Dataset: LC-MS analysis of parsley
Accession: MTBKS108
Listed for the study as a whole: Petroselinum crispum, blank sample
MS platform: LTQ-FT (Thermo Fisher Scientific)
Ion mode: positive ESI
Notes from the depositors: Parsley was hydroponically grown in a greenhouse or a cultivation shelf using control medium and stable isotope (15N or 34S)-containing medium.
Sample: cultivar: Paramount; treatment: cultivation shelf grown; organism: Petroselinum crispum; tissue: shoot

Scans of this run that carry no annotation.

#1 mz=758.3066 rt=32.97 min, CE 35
Main peaks (over 10%): 501.434, 582.396, 669.468, 740.492, 651.438 | Other peaks (up to 10%): 696.633, 633.576, 483.200, 342.402, 644.319, 706.498, 714.188, 244.208, 271.048, 596.256, 634.430, 745.747, 568.507, 722.659, 455.402, 273.975, 564.415, 727.917, 249.176, 510.215, 487.225

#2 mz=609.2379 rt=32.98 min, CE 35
Main peaks (over 10%): 591.248, 562.965, 600.704, 432.287, 446.390, 590.390, 599.990, 518.418, 577.858, 505.533, 447.187, 477.341, 474.231, 534.865, 459.084, 448.408, 549.978, 494.085, 285.214, 476.206, 360.231, 570.916, 251.157, 475.425 | Other peaks (up to 10%): 389.333, 533.256, 391.373, 503.576, 369.221, 521.319, 245.135, 421.109, 341.319, 434.054, 242.118, 548.907

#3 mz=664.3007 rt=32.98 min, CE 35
Main peaks (over 10%): 647.452, 646.313, 563.545, 356.179, 484.762, 607.452, 628.373, 379.061, 551.425, 500.186, 600.218, 522.066, 597.844, 608.801, 321.114, 354.959, 619.143, 611.541, 632.218, 308.243 | Other peaks (up to 10%): 259.911, 541.358, 644.336, 309.074, 488.658, 577.888, 398.315, 289.268, 418.891, 439.150, 577.084, 336.979, 364.162, 281.885

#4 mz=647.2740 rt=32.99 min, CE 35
Main peaks (over 10%): 630.440, 629.611, 471.323, 601.936, 493.172, 619.732, 472.468, 602.649, 636.504, 486.917, 542.442, 598.823, 624.451, 478.277, 638.899, 574.792, 501.568, 410.278, 312.015, 631.357, 474.207, 583.887, 191.135, 612.930, 527.248, 603.433, 595.360, 485.938, 561.940, 593.835, 307.992, 325.152, 560.340, 512.235, 485.115, 482.242

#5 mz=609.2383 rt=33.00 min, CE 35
Main peaks (over 10%): 591.355, 477.173, 446.422, 563.362, 447.216, 538.764, 432.379, 494.445, 433.425, 479.282, 476.327, 579.567, 554.630, 505.852, 590.208, 434.075, 366.390, 346.304, 564.911, 471.225, 285.288, 570.858, 544.383, 367.919, 521.698, 400.975, 526.981, 377.216, 326.095 | Other peaks (up to 10%): 375.921, 277.010, 548.674, 298.951, 459.280, 466.156, 513.219

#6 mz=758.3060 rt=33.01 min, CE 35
Main peaks (over 10%): 501.286, 740.480, 502.376, 713.534, 669.583, 741.382, 723.479, 564.335, 583.517, 641.690, 633.555, 676.650, 582.528, 750.188, 601.486 | Other peaks (up to 10%): 695.060, 698.756, 406.467, 600.344, 565.339, 325.091, 271.310, 670.399, 634.519, 301.129, 608.335, 651.610, 355.344, 674.065, 334.102, 557.555, 451.339, 627.472, 287.937, 610.553, 626.669

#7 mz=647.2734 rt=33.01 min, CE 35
Main peaks (over 10%): 612.327, 594.948, 587.652, 486.130, 471.509, 339.104, 610.061, 566.309, 381.277, 588.740, 560.522, 500.352, 583.177, 574.335, 630.471, 631.687, 468.351, 323.900, 512.389, 473.070, 629.503, 613.277, 472.282, 497.326, 562.270, 482.976, 636.584, 331.295, 533.448, 433.862, 480.307, 638.802, 584.375, 233.041, 469.381, 517.241

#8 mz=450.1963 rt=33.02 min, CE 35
Main peaks (over 10%): 145.039, 234.949, 217.038, 300.884, 432.935, 162.857, 218.138, 252.894, 294.955, 236.056, 146.082, 264.987, 270.767, 204.963, 301.941, 252.099, 258.971, 247.000, 229.007, 187.035, 266.109 | Other peaks (up to 10%): 433.996, 296.059, 253.807, 175.048, 206.113, 318.116, 163.871, 259.803, 180.916, 319.168, 149.969, 248.100, 199.193, 230.084, 240.875

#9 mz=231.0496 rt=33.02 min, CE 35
Main peaks (over 10%): 126.909, 213.074, 108.935 | Other peaks (up to 10%): 80.994, 68.937, 98.963, 170.848, 144.998

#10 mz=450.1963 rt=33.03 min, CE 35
Main peaks (over 10%): 234.915, 144.988, 217.067, 300.857, 162.847, 236.044, 295.028, 218.134, 258.975, 270.796, 265.087, 146.087, 433.496, 204.913, 253.733, 247.064, 302.058, 163.948, 229.059, 265.969, 296.094, 175.058 | Other peaks (up to 10%): 318.132, 180.872, 187.049, 248.123, 258.177, 319.024, 205.917, 343.199, 188.077, 150.096, 241.041, 289.317, 199.113, 272.129

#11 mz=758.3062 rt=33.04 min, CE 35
Main peaks (over 10%): 501.390, 750.068, 582.202, 748.068, 583.436, 740.575, 652.500, 680.237, 741.512, 651.466, 564.327, 502.295 | Other peaks (up to 10%): 325.168, 434.793, 715.372, 633.543, 511.362, 305.236, 273.187, 669.828, 693.484, 542.645, 600.626, 544.544, 641.250, 723.948, 541.416, 454.296, 657.564

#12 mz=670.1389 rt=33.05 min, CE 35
Main peaks (over 10%): 493.356, 584.006, 494.344 | Other peaks (up to 10%): 630.866, 441.174, 652.273

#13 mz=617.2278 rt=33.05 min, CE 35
Main peaks (over 10%): 609.851, 601.282, 464.472, 531.557, 560.187, 422.068, 582.293, 457.171, 468.760, 607.732, 455.986, 585.378, 574.105, 600.337, 486.261, 443.274, 553.628, 376.115, 514.118, 488.176, 487.161, 390.332, 506.487, 439.129, 527.078, 372.130, 399.326, 341.164, 302.788, 489.808, 504.315, 334.052, 584.511, 505.517, 545.496, 471.958

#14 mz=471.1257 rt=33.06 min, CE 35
Main peaks (over 10%): 339.087, 453.243, 426.111, 308.180, 177.141, 427.341, 461.656, 340.186, 390.375, 309.224, 435.005, 320.905, 375.253, 254.318 | Other peaks (up to 10%): 423.877, 322.057, 441.204, 141.147, 454.379, 305.269, 380.907, 448.274, 459.008, 442.893, 290.958, 355.274, 424.501, 323.117, 306.920, 449.439, 462.371, 398.435, 318.070, 347.200, 457.512, 337.393

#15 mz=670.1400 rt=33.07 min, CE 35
Main peaks (over 10%): 493.317, 494.421 | Other peaks (up to 10%): 584.066, 651.528, 582.320

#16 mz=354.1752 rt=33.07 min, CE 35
Main peaks (over 10%): 320.806, 302.989, 338.977, 231.008, 338.156, 248.772, 302.261, 320.111 | Other peaks (up to 10%): 212.953, 337.188, 126.940, 285.007

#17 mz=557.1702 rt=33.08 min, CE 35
Main peaks (over 10%): 496.878, 540.342, 539.165, 547.997, 522.382, 360.926, 187.032, 378.251, 371.295, 404.657, 364.222, 478.474, 534.643, 329.375, 396.323, 548.852, 302.129, 442.164, 517.131, 335.283, 514.366, 357.301, 309.383, 427.420, 401.397, 443.447, 226.146, 340.136, 530.326 | Other peaks (up to 10%): 330.391, 435.442, 376.271, 527.394, 243.935, 264.136, 411.301

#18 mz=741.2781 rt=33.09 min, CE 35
Main peaks (over 10%): 717.292, 686.010, 701.910, 711.594, 644.117, 686.917, 591.707, 687.663 | Other peaks (up to 10%): 714.054, 359.141, 512.449, 433.186, 712.772, 723.569, 661.229, 542.108, 434.790, 609.120, 689.050, 561.607, 574.751, 718.113, 357.072, 592.942, 521.755, 560.347, 650.939, 478.081, 341.141, 518.374

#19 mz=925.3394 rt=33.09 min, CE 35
Main peaks (over 10%): 828.077, 844.773, 849.539, 381.143, 674.274, 793.243, 746.520, 881.362, 890.531, 907.268, 893.026, 691.400, 906.354 | Other peaks (up to 10%): 699.620

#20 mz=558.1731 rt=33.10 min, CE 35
Main peaks (over 10%): 539.526, 540.520, 549.313, 426.145, 371.051, 382.227, 469.454, 187.113, 545.854, 403.244, 309.320, 468.070, 522.497, 472.379, 245.110, 377.830, 432.323, 360.340, 329.389, 333.134, 476.333, 474.861, 513.808, 372.385, 392.956, 434.473, 231.903, 407.058 | Other peaks (up to 10%): 269.036, 494.155, 501.805, 466.695, 259.929, 424.158, 331.144, 427.471

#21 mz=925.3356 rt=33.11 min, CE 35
Main peaks (over 10%): 808.383, 864.968, 895.231, 494.781, 699.688, 877.217, 748.447, 907.488, 331.299, 592.735, 371.274, 665.272, 696.043, 443.191, 543.437, 795.624, 714.188, 501.230 | Other peaks (up to 10%): 680.427, 434.176

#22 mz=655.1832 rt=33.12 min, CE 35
Main peaks (over 10%): 567.111, 568.363, 637.286, 611.268, 363.140, 567.743, 347.295, 537.537, 638.349 | Other peaks (up to 10%): 481.244, 463.455, 321.208, 525.299, 595.047, 445.382, 437.240, 601.051, 631.373, 559.055, 596.072, 570.090, 621.243, 494.029, 433.929, 507.394, 640.590, 396.701, 612.350, 569.133, 635.633, 501.164, 564.717, 342.424, 524.297, 526.390

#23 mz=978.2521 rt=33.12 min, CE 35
Main peaks (over 10%): 845.142, 960.430, 959.325, 821.596, 585.453, 573.837, 785.833, 916.906, 946.640, 583.951 | Other peaks (up to 10%): 865.911, 749.534, 761.763, 792.209

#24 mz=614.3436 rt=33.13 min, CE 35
Main peaks (over 10%): 596.348, 537.929, 525.537, 476.954, 422.341, 475.504, 552.297, 495.291, 582.688, 559.017, 548.225, 528.458, 391.850, 521.348, 578.391, 416.050, 566.157, 452.134, 553.902, 484.335, 524.118, 600.493, 586.368, 467.441, 282.307, 409.984, 426.165, 469.883, 482.109, 410.981, 348.258, 429.496, 406.334, 570.190 | Other peaks (up to 10%): 343.173, 317.326

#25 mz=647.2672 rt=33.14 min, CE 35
Main peaks (over 10%): 629.478, 381.202, 602.992, 471.055, 631.471, 637.551, 639.002, 582.944, 513.341, 560.389, 628.383, 638.367, 479.142, 496.072, 541.306, 594.300, 601.491, 439.531, 630.336, 467.384, 492.710, 405.246, 338.993, 457.363, 396.935, 557.282, 398.180, 567.186, 468.457, 466.506, 358.204, 514.735, 490.878, 493.360, 473.030, 482.388

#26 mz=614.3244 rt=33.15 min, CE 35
Main peaks (over 10%): 596.361, 536.815, 553.078, 498.531, 438.320, 482.086, 595.265, 331.341, 468.286, 578.357, 364.346, 574.453, 298.981, 532.389, 482.802, 490.173, 415.978, 499.465, 341.250, 277.126, 454.501, 597.776, 279.202, 524.346, 469.821, 493.309, 463.777 | Other peaks (up to 10%): 571.217, 433.989, 480.367, 447.265, 234.856, 553.712, 451.454, 175.077, 437.197

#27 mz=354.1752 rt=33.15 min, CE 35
Main peaks (over 10%): 320.952, 302.986, 231.046, 338.932, 338.270, 320.230, 248.975, 302.217 | Other peaks (up to 10%): 337.163, 212.936, 127.034

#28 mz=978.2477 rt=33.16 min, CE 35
Main peaks (over 10%): 963.242, 933.912, 538.525, 909.640, 584.018, 846.462, 770.169, 333.365, 802.612 | Other peaks (up to 10%): 855.532, 668.276, 720.184, 733.169, 669.153, 959.183, 850.084

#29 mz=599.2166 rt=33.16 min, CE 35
Main peaks (over 10%): 554.302, 590.520, 581.467, 423.370, 555.458, 445.060, 436.958, 580.161, 510.778, 582.277, 569.601, 584.656, 512.712, 422.400, 539.395, 419.094, 562.481, 519.359, 508.838, 497.108, 532.692, 460.437, 351.374, 371.100, 480.228, 408.125, 571.468, 231.271, 487.753, 469.229, 413.121, 466.246, 411.041, 239.137, 260.990, 521.524

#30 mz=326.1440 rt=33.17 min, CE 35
Main peaks (over 10%): 290.886, 231.005, 273.135, 249.036

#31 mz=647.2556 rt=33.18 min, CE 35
Main peaks (over 10%): 492.366, 628.443, 471.531, 398.226, 567.999, 500.396, 611.828, 629.463, 495.129, 636.767, 416.712, 620.107, 473.529, 381.112, 338.938, 587.465, 568.802, 509.136, 602.355, 603.392, 486.291, 549.296, 466.415, 435.324, 496.337, 530.120, 514.465, 498.263, 344.129, 366.100, 465.468, 630.625, 418.334, 560.280, 362.357, 538.944

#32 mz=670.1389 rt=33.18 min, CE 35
Main peaks (over 10%): 583.260, 585.218, 541.226, 611.149, 363.166, 494.304, 627.093, 523.108, 508.882, 441.247, 593.013 | Other peaks (up to 10%): 405.206, 230.126, 378.805, 584.393, 525.048, 507.052, 551.296, 632.749, 653.349, 566.870, 634.583, 543.206, 461.238, 539.306, 661.430, 608.848, 596.377, 509.538, 471.715, 259.182, 459.257, 610.506, 527.966, 442.289, 531.584

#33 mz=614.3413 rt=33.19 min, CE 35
Main peaks (over 10%): 596.322, 398.310, 341.216, 299.133, 543.292, 554.119, 415.315, 468.013, 462.806, 498.361, 526.165, 548.231, 342.242, 287.177 | Other peaks (up to 10%): 484.190, 422.171, 594.512, 485.331, 459.968, 578.430, 367.073, 271.068, 570.562, 304.137, 482.137, 573.956, 597.564, 286.184, 250.182, 274.252, 246.038, 601.139, 563.412, 416.120, 533.408, 411.416

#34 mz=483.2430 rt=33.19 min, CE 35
Main peaks (over 10%): 328.371, 464.736, 465.402, 452.838, 298.262, 321.166 | Other peaks (up to 10%): 225.980, 440.407, 439.320, 285.224, 303.230, 446.967

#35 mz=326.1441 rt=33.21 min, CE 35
Main peaks (over 10%): 290.839, 231.090, 272.979, 248.850

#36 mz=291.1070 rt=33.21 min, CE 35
Main peaks (over 10%): 230.949, 273.055, 127.024, 272.137, 125.996, 169.027, 168.044, 204.082, 189.033, 245.199, 205.146 | Other peaks (up to 10%): 84.004, 255.035, 263.173, 190.007, 85.044, 217.051, 147.077, 249.045, 259.085, 246.202, 170.220, 254.025, 201.093

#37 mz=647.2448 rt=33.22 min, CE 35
Main peaks (over 10%): 434.361, 471.184, 512.577, 358.282, 629.487, 603.268, 381.202, 611.134, 485.284, 595.983, 612.390, 593.491, 364.896, 500.317, 638.039, 414.068, 628.337, 490.492, 345.122, 492.515, 566.205, 586.683, 584.620, 484.502, 543.479, 417.166, 342.961, 424.977, 339.085, 572.260, 468.344, 564.603, 516.594, 545.517, 412.149, 494.323

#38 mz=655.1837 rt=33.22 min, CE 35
Main peaks (over 10%): 567.029, 637.268, 567.958, 638.328, 363.101, 347.139, 618.743, 564.715, 570.073, 526.470, 596.236, 611.763, 582.453, 348.277, 364.255 | Other peaks (up to 10%): 610.912, 539.117, 537.562, 303.038, 623.512, 547.226, 414.277, 525.230, 591.579, 542.953, 620.349, 408.139, 434.042, 474.434, 205.073, 535.300, 461.108, 311.197, 595.193, 602.130, 428.147

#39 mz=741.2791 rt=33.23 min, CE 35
Main peaks (over 10%): 717.340, 731.289, 650.445, 711.997, 622.690, 703.416, 697.611, 713.406, 519.361, 621.593, 613.636, 723.483, 722.778, 718.122, 696.426, 559.639, 606.645, 498.793 | Other peaks (up to 10%): 688.255, 361.087, 560.643, 670.777, 683.173, 647.977, 488.161, 549.366, 482.105, 655.132, 433.053, 626.636, 675.698, 665.794, 377.259, 344.336, 558.998, 608.139

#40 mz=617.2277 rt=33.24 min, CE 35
Main peaks (over 10%): 599.432, 591.316, 499.511, 598.479, 452.406, 470.447, 385.315, 544.068, 393.128, 421.223, 486.299, 441.470, 550.743, 553.300, 440.395, 403.199, 349.226, 523.508, 336.041, 476.793, 455.185, 526.875, 573.197, 394.949, 400.162, 574.737, 580.183, 501.264, 469.021, 310.250, 546.260, 300.244 | Other peaks (up to 10%): 608.586, 443.414, 570.207, 515.337
